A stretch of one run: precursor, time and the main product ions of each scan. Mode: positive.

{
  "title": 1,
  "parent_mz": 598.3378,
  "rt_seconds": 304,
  "mz": [162.0556, 190.0523, 201.1394, 208.0605, 208.1057, 209.0635, 213.1628, 355.2645, 356.2703, 470.2628, 562.3287, 595.3558, 596.3578, 598.3366],
  "intensity": [348, 107, 34, 999, 34, 91, 42, 237, 69, 49, 43, 58, 70, 55]
}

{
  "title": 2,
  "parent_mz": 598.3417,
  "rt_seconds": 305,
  "mz": [162.0551, 190.0547, 208.0615, 246.9168, 271.1587, 345.1905, 354.1653, 355.2596, 464.3467, 470.2519, 562.3105, 578.0309, 595.3512, 596.3337],
  "intensity": [640, 122, 999, 92, 117, 100, 92, 462, 95, 92, 117, 92, 203, 103]
}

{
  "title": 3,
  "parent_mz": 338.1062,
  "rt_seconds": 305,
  "mz": [87.0461, 100.9843, 166.0867, 191.1128, 195.9152, 198.9388, 222.1168, 240.0574, 274.9371, 281.2118, 282.0340, 296.1521, 335.9474, 338.1096],
  "intensity": [188, 156, 246, 229, 303, 180, 188, 180, 336, 205, 434, 254, 205, 999]
}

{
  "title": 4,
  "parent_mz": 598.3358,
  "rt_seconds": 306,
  "mz": [162.0235, 162.0573, 190.0524, 191.0566, 208.0274, 208.0614, 209.0614, 245.1544, 345.1779, 346.1958, 355.2662, 356.2708, 580.3329, 596.3569],
  "intensity": [43, 404, 101, 55, 48, 999, 69, 41, 41, 38, 302, 69, 89, 61]
}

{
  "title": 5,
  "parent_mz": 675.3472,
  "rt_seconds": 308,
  "mz": [154.0631, 185.0515, 253.1044, 267.1208, 273.0206, 311.1497, 335.0422, 382.0370, 446.2625, 541.7164, 574.9900, 631.3546, 632.3535, 675.3502],
  "intensity": [74, 44, 41, 58, 41, 119, 43, 48, 49, 41, 46, 321, 87, 999]
}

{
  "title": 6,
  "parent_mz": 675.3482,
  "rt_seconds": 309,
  "mz": [115.0807, 116.0569, 176.1368, 198.1275, 210.8923, 223.1591, 311.1505, 427.2507, 538.5334, 565.5897, 631.2925, 631.3649, 632.3593, 675.3529],
  "intensity": [46, 49, 48, 40, 46, 40, 73, 49, 41, 46, 41, 491, 276, 999]
}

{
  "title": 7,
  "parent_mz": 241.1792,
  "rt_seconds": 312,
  "mz": [104.1035, 111.1107, 117.0676, 124.0764, 134.0134, 137.0980, 150.8974, 193.8980, 200.1159, 201.9656, 219.1194, 229.1445, 234.9729, 241.1791],
  "intensity": [64, 80, 93, 121, 73, 57, 67, 77, 128, 156, 83, 105, 96, 999]
}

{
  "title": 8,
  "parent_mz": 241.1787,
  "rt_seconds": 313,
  "mz": [135.0872, 171.9606, 176.9841, 177.0074, 194.9527, 217.1127, 218.1318, 220.0127, 223.0773, 223.1740, 226.9511, 241.1759],
  "intensity": [102, 65, 57, 63, 57, 80, 83, 63, 63, 54, 77, 999]
}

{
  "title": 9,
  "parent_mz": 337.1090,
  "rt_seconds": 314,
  "mz": [108.0452, 118.0787, 133.0606, 133.1015, 147.1201, 181.1234, 187.1398, 197.9861, 206.1576, 213.0816, 259.1241, 289.2119, 321.1891, 331.2007],
  "intensity": [874, 687, 718, 749, 687, 999, 687, 749, 843, 718, 843, 687, 718, 780]
}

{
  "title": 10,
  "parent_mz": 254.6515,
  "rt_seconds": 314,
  "mz": [81.0683, 170.0834, 177.0860, 178.0910, 184.0947, 197.1087, 216.1324, 217.0768, 225.1318, 232.9663, 234.1418, 243.1417, 245.1438, 249.0578],
  "intensity": [270, 201, 193, 189, 201, 162, 359, 166, 795, 228, 999, 255, 166, 162]
}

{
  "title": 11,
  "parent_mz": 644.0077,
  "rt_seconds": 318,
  "mz": [289.0354, 386.3856, 398.8334, 421.1654, 444.1717, 474.2285, 501.2064, 558.1397, 558.8408, 563.5985, 624.6289, 626.3224, 641.0065, 644.0166],
  "intensity": [81, 83, 76, 71, 73, 73, 105, 76, 78, 78, 86, 93, 76, 999]
}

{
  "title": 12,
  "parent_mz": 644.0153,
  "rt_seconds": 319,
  "mz": [162.1183, 403.0152, 433.5224, 476.6938, 482.2202, 488.1457, 508.0193, 529.5681, 562.1382, 582.2966, 596.1277, 607.2715, 642.5004, 644.0105],
  "intensity": [98, 138, 101, 101, 104, 92, 89, 89, 109, 92, 92, 92, 104, 999]
}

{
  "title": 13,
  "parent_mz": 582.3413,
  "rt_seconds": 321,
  "mz": [146.0326, 146.0625, 162.0554, 192.0170, 192.0658, 193.0682, 208.0604, 311.2606, 331.1386, 355.2599, 356.2663, 357.2765, 547.3268, 549.3149],
  "intensity": [67, 373, 81, 62, 999, 250, 158, 65, 71, 164, 133, 81, 65, 65]
}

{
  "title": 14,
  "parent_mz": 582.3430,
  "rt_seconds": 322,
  "mz": [146.0617, 159.1250, 174.0567, 192.0651, 193.0679, 201.1745, 307.0660, 355.2646, 360.1324, 373.2801, 428.1884, 520.6144, 545.9354, 564.3380],
  "intensity": [323, 122, 333, 999, 129, 82, 94, 283, 82, 99, 92, 82, 107, 89]
}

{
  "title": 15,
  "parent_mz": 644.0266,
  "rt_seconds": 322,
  "mz": [179.1050, 183.0324, 218.9241, 335.1629, 451.0386, 477.5457, 548.1917, 561.9965, 574.6752, 600.7870, 602.0374, 624.8983, 640.8705, 641.3201],
  "intensity": [571, 571, 714, 550, 652, 571, 591, 550, 591, 550, 999, 754, 550, 612]
}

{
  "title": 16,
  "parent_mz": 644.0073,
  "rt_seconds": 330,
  "mz": [147.0420, 181.1289, 204.0739, 208.9653, 293.9987, 324.0483, 435.1643, 452.9322, 507.1202, 548.6503, 563.1385, 621.6511, 628.1392, 644.0057],
  "intensity": [66, 73, 106, 64, 71, 86, 77, 62, 75, 64, 69, 102, 73, 999]
}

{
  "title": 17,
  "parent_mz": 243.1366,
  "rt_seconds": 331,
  "mz": [97.0625, 136.9306, 154.9470, 182.1178, 197.0253, 206.0181, 208.0244, 221.0317, 225.1069, 225.1399, 228.0777, 234.0668, 241.1339, 243.1367],
  "intensity": [91, 85, 91, 85, 91, 78, 95, 137, 88, 98, 82, 98, 140, 999]
}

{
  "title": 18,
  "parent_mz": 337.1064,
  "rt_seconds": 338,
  "mz": [126.0937, 169.0269, 202.0739, 206.9247, 213.9541, 228.9175, 229.0662, 237.0309, 267.8438, 305.1478, 331.2114, 335.0349, 335.2162, 337.1040],
  "intensity": [44, 45, 47, 52, 50, 56, 74, 52, 56, 53, 60, 52, 55, 999]
}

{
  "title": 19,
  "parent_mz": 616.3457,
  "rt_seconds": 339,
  "mz": [152.0689, 243.9453, 245.9359, 246.9199, 247.9292, 313.2749, 329.9534, 331.9540, 351.9604, 393.9739, 532.3029, 540.0029, 558.0197, 616.3531],
  "intensity": [441, 441, 666, 426, 399, 999, 476, 871, 561, 387, 790, 829, 465, 829]
}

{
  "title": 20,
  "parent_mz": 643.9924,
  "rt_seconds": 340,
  "mz": [143.0948, 149.0612, 234.1532, 295.2375, 304.0854, 317.0946, 324.4017, 385.3999, 437.3358, 497.2097, 536.9633, 554.5217, 570.9009, 640.9995],
  "intensity": [491, 508, 543, 753, 526, 491, 473, 438, 526, 403, 438, 561, 491, 999]
}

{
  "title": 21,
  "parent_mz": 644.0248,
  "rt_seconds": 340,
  "mz": [156.0376, 206.1013, 213.9051, 234.0748, 376.2807, 390.2259, 476.2538, 500.9845, 530.8604, 539.0050, 542.5392, 587.8001, 617.0150, 641.2965],
  "intensity": [915, 888, 777, 804, 971, 888, 860, 999, 804, 804, 888, 915, 971, 915]
}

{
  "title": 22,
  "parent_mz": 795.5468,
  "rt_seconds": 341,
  "mz": [175.1483, 225.0412, 331.3223, 355.1946, 465.9319, 505.3406, 535.2053, 538.5283, 576.6170, 677.6560, 779.4551, 781.2001, 791.4360, 795.5437],
  "intensity": [20, 15, 14, 15, 13, 13, 14, 18, 21, 13, 13, 15, 16, 999]
}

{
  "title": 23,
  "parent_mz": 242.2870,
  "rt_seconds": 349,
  "mz": [111.0815, 179.0042, 201.1804, 213.9788, 223.0722, 242.2856],
  "intensity": [70, 73, 43, 45, 40, 999]
}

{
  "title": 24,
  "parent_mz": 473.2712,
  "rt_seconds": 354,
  "mz": [120.9643, 195.0036, 239.2417, 270.9268, 311.2751, 313.2721, 415.2263, 433.2360, 434.2391, 447.8602, 456.1146, 466.3094, 471.1667, 471.2783],
  "intensity": [133, 123, 105, 119, 188, 303, 209, 999, 328, 170, 130, 133, 115, 123]
}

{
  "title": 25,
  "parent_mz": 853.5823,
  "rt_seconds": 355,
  "mz": [184.0759, 387.0469, 406.3346, 425.7360, 433.1269, 433.2455, 456.1726, 464.2357, 493.9466, 564.3813, 635.0311, 807.4582, 844.4869, 853.5938],
  "intensity": [125, 52, 48, 47, 48, 80, 50, 59, 47, 55, 69, 50, 59, 999]
}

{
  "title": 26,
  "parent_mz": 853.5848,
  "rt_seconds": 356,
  "mz": [111.9879, 184.0749, 199.0780, 277.1586, 328.1510, 335.0541, 358.0053, 454.2964, 515.0972, 550.2089, 703.8900, 733.6078, 776.8787, 853.5853],
  "intensity": [61, 70, 49, 58, 51, 46, 46, 82, 62, 53, 55, 45, 47, 999]
}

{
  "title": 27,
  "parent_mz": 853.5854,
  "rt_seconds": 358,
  "mz": [184.0709, 195.1336, 203.1788, 267.2737, 275.8856, 355.9190, 434.0686, 572.9497, 576.0521, 579.2084, 584.0009, 802.1613, 822.5911, 853.5842],
  "intensity": [81, 78, 75, 81, 106, 89, 81, 84, 81, 75, 103, 87, 73, 999]
}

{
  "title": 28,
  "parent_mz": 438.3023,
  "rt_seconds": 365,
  "mz": [119.0105, 171.1159, 209.1897, 218.0007, 266.2988, 283.2876, 285.0723, 299.2552, 300.9189, 375.0348, 403.2749, 418.2926, 422.2769, 438.3001],
  "intensity": [100, 186, 100, 103, 202, 87, 138, 363, 129, 90, 106, 132, 90, 999]
}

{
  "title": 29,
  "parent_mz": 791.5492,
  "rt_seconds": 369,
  "mz": [184.0767, 397.2514, 398.2421, 415.2497, 416.2538, 421.0913, 433.2651, 434.2672, 451.2735, 452.2793, 453.2734, 474.2776, 774.5165, 791.5497],
  "intensity": [130, 213, 144, 379, 88, 76, 734, 199, 999, 441, 88, 94, 102, 419]
}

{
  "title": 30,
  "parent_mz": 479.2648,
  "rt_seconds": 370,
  "mz": [97.1046, 165.0906, 172.0683, 308.2972, 331.1536, 336.1401, 339.2899, 340.2945, 341.2685, 433.2338, 451.2676, 452.2829, 462.2987, 476.2762],
  "intensity": [92, 106, 112, 254, 89, 95, 999, 282, 89, 84, 170, 117, 232, 120]
}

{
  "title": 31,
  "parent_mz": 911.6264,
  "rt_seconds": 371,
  "mz": [90.9748, 146.9818, 184.0732, 260.1200, 267.1913, 300.2905, 525.1610, 535.2798, 535.5154, 549.9622, 611.2639, 831.8959, 891.5784, 911.6296],
  "intensity": [70, 73, 84, 79, 82, 70, 84, 73, 82, 70, 73, 124, 82, 999]
}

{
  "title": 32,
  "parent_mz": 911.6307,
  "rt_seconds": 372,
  "mz": [120.0808, 177.9561, 226.0243, 392.2284, 421.1743, 434.2471, 486.2365, 574.9854, 625.7434, 660.9730, 758.6415, 833.3149, 895.8780, 911.6284],
  "intensity": [64, 64, 73, 64, 75, 64, 67, 69, 80, 64, 82, 69, 69, 999]
}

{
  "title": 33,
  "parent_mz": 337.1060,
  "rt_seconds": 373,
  "mz": [91.0486, 95.0467, 177.1057, 191.0355, 205.1107, 222.1199, 247.2118, 261.1002, 283.1557, 301.0183, 302.2113, 324.0638, 335.1611, 337.1075],
  "intensity": [35, 46, 29, 48, 44, 37, 61, 44, 42, 40, 37, 31, 48, 999]
}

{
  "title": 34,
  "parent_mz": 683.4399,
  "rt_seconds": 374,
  "mz": [227.1626, 283.2022, 337.0634, 357.2370, 414.3063, 419.2300, 496.7104, 529.7805, 539.5139, 597.3243, 598.3427, 600.2784, 601.8097, 683.4363],
  "intensity": [61, 53, 51, 73, 116, 77, 56, 56, 118, 104, 65, 73, 55, 999]
}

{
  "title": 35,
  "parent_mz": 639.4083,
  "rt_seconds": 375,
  "mz": [200.0974, 280.1419, 337.1093, 339.2186, 342.2138, 355.0886, 357.2314, 360.8692, 375.2441, 439.6685, 493.2898, 495.4681, 549.5093, 639.4073],
  "intensity": [34, 47, 35, 102, 38, 46, 34, 40, 35, 34, 37, 35, 35, 999]
}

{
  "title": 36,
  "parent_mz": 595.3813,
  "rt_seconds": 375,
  "mz": [104.1088, 171.0694, 184.0773, 308.2777, 339.2093, 345.1833, 358.2350, 374.3006, 399.2184, 470.2659, 559.0667, 592.8505, 593.4384, 595.3806],
  "intensity": [61, 43, 49, 41, 62, 40, 40, 40, 45, 163, 46, 49, 64, 999]
}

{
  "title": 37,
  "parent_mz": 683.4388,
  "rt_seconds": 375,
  "mz": [152.1505, 233.0453, 327.3113, 415.7012, 533.6026, 539.5220, 547.9098, 553.8368, 578.9337, 584.3112, 597.3267, 644.0010, 680.5331, 681.5449],
  "intensity": [215, 327, 224, 224, 362, 999, 276, 224, 276, 241, 284, 276, 336, 224]
}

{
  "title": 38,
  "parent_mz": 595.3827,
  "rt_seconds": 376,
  "mz": [186.0868, 197.0404, 200.1024, 232.1034, 243.1297, 328.3462, 345.1830, 431.4765, 464.0399, 470.2565, 584.9993, 593.2424, 593.4127, 595.3810],
  "intensity": [47, 30, 59, 36, 40, 33, 34, 36, 33, 32, 31, 32, 38, 999]
}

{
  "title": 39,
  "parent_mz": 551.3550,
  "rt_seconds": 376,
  "mz": [142.0267, 156.0671, 186.0843, 233.1511, 256.9732, 300.1134, 341.3119, 372.2118, 421.2036, 452.2607, 465.2466, 466.2405, 515.6601, 551.3587],
  "intensity": [32, 49, 44, 47, 34, 41, 32, 35, 53, 37, 98, 35, 33, 999]
}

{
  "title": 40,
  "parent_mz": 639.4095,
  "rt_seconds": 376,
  "mz": [142.0564, 207.1082, 243.1258, 297.1606, 303.0465, 411.7030, 451.1889, 479.3064, 517.4516, 521.2384, 536.3046, 592.9825, 619.4128, 639.4064],
  "intensity": [67, 72, 70, 84, 65, 79, 82, 82, 67, 122, 67, 72, 70, 999]
}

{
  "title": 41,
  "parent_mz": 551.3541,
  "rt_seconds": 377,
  "mz": [80.9441, 153.1129, 203.0226, 379.7885, 411.9342, 425.2171, 436.2357, 459.1852, 465.2409, 479.2147, 484.9605, 548.2089, 549.2899, 551.3565],
  "intensity": [30, 24, 24, 24, 27, 37, 24, 25, 48, 26, 26, 24, 29, 999]
}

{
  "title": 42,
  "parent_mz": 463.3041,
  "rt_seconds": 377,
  "mz": [155.0042, 184.1106, 218.0733, 292.3018, 306.0630, 310.3122, 310.6633, 311.2654, 378.0909, 395.0592, 396.0087, 420.9710, 434.7493, 463.3018],
  "intensity": [41, 34, 37, 193, 42, 40, 34, 34, 35, 38, 42, 37, 55, 999]
}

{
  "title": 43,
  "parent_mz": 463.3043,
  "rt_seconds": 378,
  "mz": [244.1199, 265.1944, 292.2921, 307.3715, 310.3127, 311.3228, 338.1635, 357.2314, 419.2536, 446.2932, 456.0237, 461.2278, 461.3458, 463.3068],
  "intensity": [23, 23, 44, 30, 52, 37, 46, 31, 23, 40, 23, 25, 39, 999]
}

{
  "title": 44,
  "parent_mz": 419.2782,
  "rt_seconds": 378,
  "mz": [133.0648, 133.0990, 148.9795, 182.1189, 223.1361, 339.2177, 347.1358, 357.2340, 358.2421, 375.2458, 388.0135, 412.1378, 417.2415, 419.2784],
  "intensity": [27, 27, 24, 32, 33, 73, 26, 130, 58, 87, 34, 27, 32, 999]
}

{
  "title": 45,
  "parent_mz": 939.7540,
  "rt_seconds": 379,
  "mz": [321.2114, 322.2170, 339.2224, 340.2254, 345.2402, 357.2328, 358.2366, 375.2426, 376.2457, 639.4880, 640.4913, 641.4924, 642.4987],
  "intensity": [97, 25, 502, 107, 117, 506, 100, 230, 44, 999, 397, 107, 23]
}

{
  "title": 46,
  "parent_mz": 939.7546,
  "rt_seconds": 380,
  "mz": [321.2110, 339.2225, 340.2256, 345.2390, 357.2330, 358.2360, 375.2438, 376.2469, 639.4881, 640.4914, 641.4933],
  "intensity": [55, 412, 76, 103, 411, 94, 210, 41, 999, 399, 74]
}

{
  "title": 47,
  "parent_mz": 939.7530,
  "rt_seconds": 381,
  "mz": [321.2102, 339.2220, 340.2260, 345.2384, 357.2329, 358.2393, 375.2448, 376.2444, 639.4886, 640.4924, 641.4937],
  "intensity": [41, 211, 43, 71, 341, 55, 173, 39, 999, 450, 78]
}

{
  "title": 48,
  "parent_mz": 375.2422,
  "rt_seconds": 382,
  "mz": [82.9382, 87.0556, 118.0038, 135.1184, 152.0620, 159.1038, 185.0475, 252.1204, 275.1435, 303.1896, 336.1609, 340.2410, 354.8944, 355.0185],
  "intensity": [560, 560, 560, 755, 828, 877, 706, 999, 609, 585, 634, 560, 585, 731]
}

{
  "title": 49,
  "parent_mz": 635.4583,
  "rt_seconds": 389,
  "mz": [219.1313, 321.2448, 337.1062, 337.1591, 337.2064, 338.1057, 338.2220, 343.2211, 355.2180, 356.2207, 357.2148, 373.2280, 374.2287, 635.4572],
  "intensity": [32, 70, 334, 36, 174, 68, 47, 46, 923, 180, 50, 772, 199, 999]
}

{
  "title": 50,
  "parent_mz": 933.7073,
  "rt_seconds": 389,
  "mz": [337.2064, 343.2231, 344.2264, 355.2175, 356.2219, 357.2210, 373.2278, 374.2306, 635.4561, 636.4587, 637.4619, 641.4754],
  "intensity": [116, 406, 20, 510, 97, 20, 351, 72, 999, 414, 103, 31]
}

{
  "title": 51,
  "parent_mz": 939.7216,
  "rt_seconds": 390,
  "mz": [343.2240, 344.2272, 355.2170, 356.2198, 636.4606, 637.4636, 641.4727, 642.4778, 643.4771],
  "intensity": [999, 182, 36, 22, 31, 53, 236, 93, 21]
}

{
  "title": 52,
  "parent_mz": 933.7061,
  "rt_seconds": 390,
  "mz": [337.2075, 338.2044, 343.2237, 355.1542, 355.2187, 356.2193, 373.2258, 374.2282, 635.3776, 635.4579, 636.4614, 637.4584, 638.4635],
  "intensity": [101, 28, 239, 26, 388, 102, 325, 76, 33, 999, 374, 93, 23]
}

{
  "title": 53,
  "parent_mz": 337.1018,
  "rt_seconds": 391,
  "mz": [107.0858, 117.0828, 187.0319, 187.0723, 197.0159, 207.0670, 215.9950, 230.1444, 231.1655, 302.2096, 318.2395, 318.7623, 335.1726, 337.1056],
  "intensity": [37, 34, 32, 42, 38, 37, 29, 33, 50, 33, 51, 34, 37, 999]
}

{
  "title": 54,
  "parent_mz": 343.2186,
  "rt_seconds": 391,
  "mz": [95.0898, 98.0404, 159.1149, 173.0895, 201.0332, 240.2292, 282.2725, 286.1139, 324.2837, 326.2888, 329.7591, 341.2151, 341.2648, 341.3173],
  "intensity": [389, 666, 463, 610, 555, 444, 685, 444, 481, 610, 444, 758, 999, 426]
}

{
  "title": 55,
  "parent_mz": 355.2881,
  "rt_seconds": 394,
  "mz": [85.1019, 87.0238, 95.0078, 127.0775, 131.0882, 162.1477, 169.1732, 184.0719, 197.0494, 212.9250, 227.0638, 313.3062, 338.3377, 355.2834],
  "intensity": [105, 80, 80, 95, 80, 121, 92, 150, 92, 108, 83, 86, 95, 999]
}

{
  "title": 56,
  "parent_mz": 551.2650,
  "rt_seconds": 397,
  "mz": [173.1170, 201.0163, 239.2371, 243.0134, 285.1906, 299.2701, 415.3362, 421.2076, 487.0022, 495.2761, 522.0610, 523.2676, 548.2483, 551.2626],
  "intensity": [98, 117, 83, 129, 105, 89, 114, 89, 101, 154, 145, 209, 126, 999]
}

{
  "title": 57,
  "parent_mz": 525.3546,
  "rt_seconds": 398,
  "mz": [98.9847, 142.0243, 154.9961, 173.0241, 174.0509, 242.8567, 291.2198, 341.3059, 448.2264, 477.0111, 490.2394, 508.3018, 522.8481, 525.3526],
  "intensity": [119, 245, 99, 112, 102, 99, 156, 999, 99, 105, 105, 150, 217, 918]
}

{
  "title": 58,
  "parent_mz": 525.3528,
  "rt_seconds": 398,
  "mz": [142.0251, 186.1225, 331.1550, 339.2870, 341.2453, 341.3054, 354.2997, 360.2565, 368.1411, 409.2314, 421.2774, 509.4079, 523.4008, 525.3517],
  "intensity": [69, 74, 92, 97, 69, 277, 69, 72, 81, 67, 97, 85, 88, 999]
}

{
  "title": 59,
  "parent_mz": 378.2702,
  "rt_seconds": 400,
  "mz": [106.9705, 179.0947, 201.1117, 202.9231, 224.0255, 247.1364, 289.2113, 299.0280, 325.9795, 334.9846, 343.2559, 356.9705, 368.2681, 378.2672],
  "intensity": [452, 739, 397, 301, 411, 438, 397, 301, 301, 315, 328, 301, 315, 999]
}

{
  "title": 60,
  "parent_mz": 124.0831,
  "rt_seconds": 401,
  "mz": [113.9397, 119.0581],
  "intensity": [534, 999]
}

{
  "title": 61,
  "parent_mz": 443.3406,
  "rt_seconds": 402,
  "mz": [173.0209, 208.9969, 229.0384, 339.2298, 343.3224, 378.3475, 381.3329, 418.9000, 419.8941, 423.2895, 423.4741, 436.4072, 441.2646, 443.3383],
  "intensity": [40, 49, 70, 63, 42, 46, 53, 42, 53, 40, 40, 46, 46, 999]
}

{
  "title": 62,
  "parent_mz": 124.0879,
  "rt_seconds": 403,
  "mz": [100.9532, 119.9534, 124.0867],
  "intensity": [57, 86, 999]
}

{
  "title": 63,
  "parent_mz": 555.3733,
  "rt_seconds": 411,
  "mz": [106.0559, 198.9803, 199.1394, 269.0196, 399.3168, 459.2232, 511.3478, 525.2925, 525.9764, 530.1364, 534.3892, 540.8015, 553.2628, 555.3710],
  "intensity": [480, 221, 317, 211, 259, 279, 279, 211, 211, 288, 221, 336, 471, 999]
}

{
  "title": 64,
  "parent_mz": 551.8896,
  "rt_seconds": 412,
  "mz": [123.0834, 236.0323, 251.0727, 256.2452, 342.3201, 375.3571, 451.2167, 451.2598, 473.3496, 485.0987, 523.2059, 524.0022, 549.2985, 549.3745],
  "intensity": [777, 666, 721, 666, 638, 805, 693, 777, 638, 999, 777, 638, 721, 777]
}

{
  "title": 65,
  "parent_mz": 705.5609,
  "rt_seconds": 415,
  "mz": [125.0025, 159.8309, 184.0745, 185.0770, 280.3015, 299.2745, 340.3246, 401.0930, 463.1389, 537.9138, 563.5256, 566.5555, 644.0145, 703.5707],
  "intensity": [65, 54, 999, 153, 38, 38, 47, 44, 40, 44, 65, 75, 109, 112]
}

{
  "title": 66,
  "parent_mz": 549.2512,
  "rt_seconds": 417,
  "mz": [197.1169, 405.2042, 420.2355, 421.2324, 433.2197, 435.2716, 447.2257, 461.2000, 521.2593, 522.2610, 523.2625, 546.4792, 547.4920, 549.2557],
  "intensity": [64, 102, 80, 59, 86, 59, 57, 64, 170, 55, 87, 78, 93, 999]
}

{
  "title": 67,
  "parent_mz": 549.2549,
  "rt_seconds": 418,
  "mz": [262.9290, 337.2040, 391.1977, 405.2048, 409.2771, 411.6978, 420.2277, 422.2589, 434.2084, 487.2854, 493.2452, 521.2535, 546.4990, 549.2518],
  "intensity": [50, 50, 54, 54, 62, 50, 50, 66, 56, 60, 66, 77, 50, 999]
}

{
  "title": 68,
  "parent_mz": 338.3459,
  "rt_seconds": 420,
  "mz": [81.0702, 125.1302, 149.1337, 200.9696, 201.9612, 253.0560, 254.2621, 314.1470, 321.3138, 321.3417, 322.3204, 330.2861, 336.1477, 338.3451],
  "intensity": [279, 180, 155, 161, 174, 192, 161, 199, 248, 180, 254, 267, 186, 999]
}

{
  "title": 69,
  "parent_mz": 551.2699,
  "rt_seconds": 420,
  "mz": [128.1055, 213.0876, 391.1953, 400.9836, 421.1882, 433.2683, 435.2207, 439.2827, 495.2607, 523.2593, 533.1118, 549.1481, 549.2584, 551.2634],
  "intensity": [113, 110, 113, 140, 123, 123, 116, 106, 133, 356, 96, 96, 616, 999]
}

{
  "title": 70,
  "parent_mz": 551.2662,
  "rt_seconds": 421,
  "mz": [131.0645, 186.1229, 295.0417, 370.0614, 405.2319, 463.2175, 477.2269, 479.2217, 521.2622, 523.2632, 548.2997, 548.3578, 549.2571, 551.2629],
  "intensity": [67, 64, 71, 77, 110, 75, 69, 86, 92, 264, 67, 82, 88, 999]
}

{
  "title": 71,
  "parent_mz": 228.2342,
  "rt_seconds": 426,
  "mz": [83.0777, 84.0810, 141.0662, 142.9942, 187.9933, 228.2347],
  "intensity": [73, 120, 56, 47, 49, 999]
}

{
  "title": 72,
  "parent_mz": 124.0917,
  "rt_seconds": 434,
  "mz": [97.1019, 108.0544, 116.9742],
  "intensity": [555, 444, 999]
}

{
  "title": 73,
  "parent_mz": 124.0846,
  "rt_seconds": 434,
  "mz": [107.0614, 124.0869],
  "intensity": [46, 999]
}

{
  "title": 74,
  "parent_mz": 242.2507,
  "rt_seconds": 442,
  "mz": [83.0870, 85.0967, 114.9556, 115.9639, 206.9771, 242.2493],
  "intensity": [75, 66, 83, 100, 92, 999]
}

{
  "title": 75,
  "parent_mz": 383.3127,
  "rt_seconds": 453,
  "mz": [83.0864, 95.0723, 101.0209, 106.0779, 155.0161, 211.0306, 217.1993, 223.1975, 313.3378, 338.3434, 361.2251, 381.1908, 381.2578, 383.3135],
  "intensity": [98, 91, 111, 101, 151, 135, 114, 87, 94, 94, 84, 101, 141, 999]
}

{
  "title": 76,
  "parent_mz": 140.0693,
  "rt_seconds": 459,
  "mz": [116.9564, 140.0697],
  "intensity": [45, 999]
}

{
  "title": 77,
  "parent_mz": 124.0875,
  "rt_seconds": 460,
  "mz": [123.0913, 124.0666, 124.0882],
  "intensity": [196, 70, 999]
}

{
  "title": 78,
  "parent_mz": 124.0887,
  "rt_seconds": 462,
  "mz": [80.0504, 83.0578, 97.0722, 107.0620, 124.0871],
  "intensity": [47, 29, 25, 28, 999]
}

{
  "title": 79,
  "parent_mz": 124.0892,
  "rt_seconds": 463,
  "mz": [83.0611, 107.0632, 115.9511, 124.0878],
  "intensity": [57, 73, 35, 999]
}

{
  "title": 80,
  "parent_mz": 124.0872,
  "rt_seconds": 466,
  "mz": [84.0563, 124.0869],
  "intensity": [46, 999]
}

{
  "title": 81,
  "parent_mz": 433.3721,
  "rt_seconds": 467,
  "mz": [151.0771, 152.0806, 191.1065, 192.1086, 196.1092, 205.1220, 207.0225, 286.8242, 295.3004, 320.8663, 416.3541, 431.2066, 431.2951, 431.3196],
  "intensity": [999, 156, 116, 148, 73, 103, 68, 70, 78, 70, 63, 63, 88, 86]
}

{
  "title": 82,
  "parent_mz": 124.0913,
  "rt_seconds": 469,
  "mz": [83.0617, 115.9614, 116.9474, 124.0884],
  "intensity": [48, 25, 27, 999]
}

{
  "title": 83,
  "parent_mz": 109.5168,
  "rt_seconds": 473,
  "mz": [78.9959, 87.0054, 88.0027, 96.0112, 97.0106, 98.9520, 102.9564, 106.0143],
  "intensity": [250, 233, 525, 439, 999, 258, 233, 990]
}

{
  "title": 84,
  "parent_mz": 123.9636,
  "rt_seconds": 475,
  "mz": [82.9378, 84.0494, 115.9665, 116.9714],
  "intensity": [727, 431, 863, 999]
}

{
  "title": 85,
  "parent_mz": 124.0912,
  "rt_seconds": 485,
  "mz": [96.9872],
  "intensity": [999]
}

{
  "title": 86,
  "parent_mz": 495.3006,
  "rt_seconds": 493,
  "mz": [107.9690, 153.0058, 155.0118, 172.9970, 221.0681, 242.8548, 328.9360, 339.1321, 354.9775, 357.2018, 362.9135, 367.2603, 472.7614, 495.3076],
  "intensity": [75, 75, 86, 78, 72, 98, 75, 81, 78, 95, 72, 98, 121, 999]
}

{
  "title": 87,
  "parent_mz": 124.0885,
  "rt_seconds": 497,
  "mz": [116.9775, 124.0874],
  "intensity": [20, 999]
}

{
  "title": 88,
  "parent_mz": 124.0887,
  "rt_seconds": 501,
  "mz": [83.0548, 92.9487, 116.9686, 124.0886],
  "intensity": [20, 15, 15, 999]
}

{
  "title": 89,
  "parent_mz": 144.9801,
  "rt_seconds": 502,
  "mz": [88.1134, 116.9697, 121.9369, 121.9665, 123.9685, 131.9600, 144.9823],
  "intensity": [92, 121, 55, 999, 124, 104, 269]
}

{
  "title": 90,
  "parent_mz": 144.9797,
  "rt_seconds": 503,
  "mz": [104.0484, 117.9861, 121.9325, 121.9665, 123.9619, 131.9611, 135.9732, 144.9818],
  "intensity": [77, 97, 174, 999, 61, 124, 55, 486]
}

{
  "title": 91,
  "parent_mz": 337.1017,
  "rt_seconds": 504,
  "mz": [132.9899, 169.0283, 185.9044, 198.1868, 212.2043, 219.1732, 233.2664, 279.1589, 294.2444, 313.9918, 318.8759, 322.2940, 324.7505, 337.1039],
  "intensity": [36, 56, 38, 35, 60, 36, 89, 54, 36, 33, 38, 42, 47, 999]
}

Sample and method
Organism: Homo sapiens
MS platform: impact
Material: feces
Extract: ethanol-water (9:1)
Time: day 24
Clinical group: healthy
Method: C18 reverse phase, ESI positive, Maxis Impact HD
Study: Malawi Legume Study
